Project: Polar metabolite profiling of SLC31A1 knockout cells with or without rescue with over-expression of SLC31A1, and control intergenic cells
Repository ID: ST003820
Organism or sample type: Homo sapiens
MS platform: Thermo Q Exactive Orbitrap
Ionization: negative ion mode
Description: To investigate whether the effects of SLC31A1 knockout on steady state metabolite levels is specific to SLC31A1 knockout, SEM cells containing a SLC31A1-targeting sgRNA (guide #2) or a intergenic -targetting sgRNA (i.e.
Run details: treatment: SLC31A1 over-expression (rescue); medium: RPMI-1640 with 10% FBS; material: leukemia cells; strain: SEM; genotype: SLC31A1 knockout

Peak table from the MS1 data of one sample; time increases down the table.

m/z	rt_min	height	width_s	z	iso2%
246.938	10.64	3.8e5	13	-	-
200.950	10.66	1.7e6	18	-	-
156.960	10.66	8.9e5	10	-	-
205.035	10.66	4.9e5	11	-	-
110.025	10.66	3.6e5	43	-	-
197.996	10.66	3.5e5	8	-	-
198.954	10.69	5.6e5	56	-	-
229.012	10.69	5.0e5	10	-	-
272.883	10.69	4.5e5	9	-	-
295.885	10.69	3.9e5	9	-	-
200.974	10.69	3.9e5	13	-	-
88.988	10.69	3.7e5	101	-	-
245.958	10.69	3.6e5	5	-	-
641.945	10.72	1.3e6	8	1	11
154.981	10.72	7.4e5	13	-	-
480.983	10.72	6.4e5	17	1	-
302.052	10.72	5.4e5	15	1	-
345.897	10.72	4.6e5	11	-	-
376.021	10.74	3.5e6	9	-	-
423.984	10.74	1.6e6	8	1	-
449.939	10.74	5.6e5	5	1	-
433.944	10.74	4.1e5	5	-	-
369.031	10.74	3.9e5	6	-	-
153.991	10.74	3.3e5	14	-	-
201.982	10.74	3.2e5	10	-	-
502.953	10.76	3.8e5	10	-	-
142.944	10.77	2.6e6	32	-	-
394.032	10.77	1.9e6	8	-	-
103.004	10.77	1.9e6	10	-	-
365.017	10.77	1.3e6	26	-	-
100.934	10.77	8.5e5	38	-	-
203.001	10.77	7.0e5	22	-	-
572.977	10.77	6.0e5	21	1	-
274.935	10.77	5.7e5	21	-	-
232.925	10.77	4.4e5	4	-	-
131.016	10.77	3.1e5	8	-	-
364.021	10.77	3.1e5	5	-	-
333.060	10.80	2.5e6	11	-	-
78.959	10.80	1.6e6	18	-	-
419.928	10.80	1.2e6	18	1	-
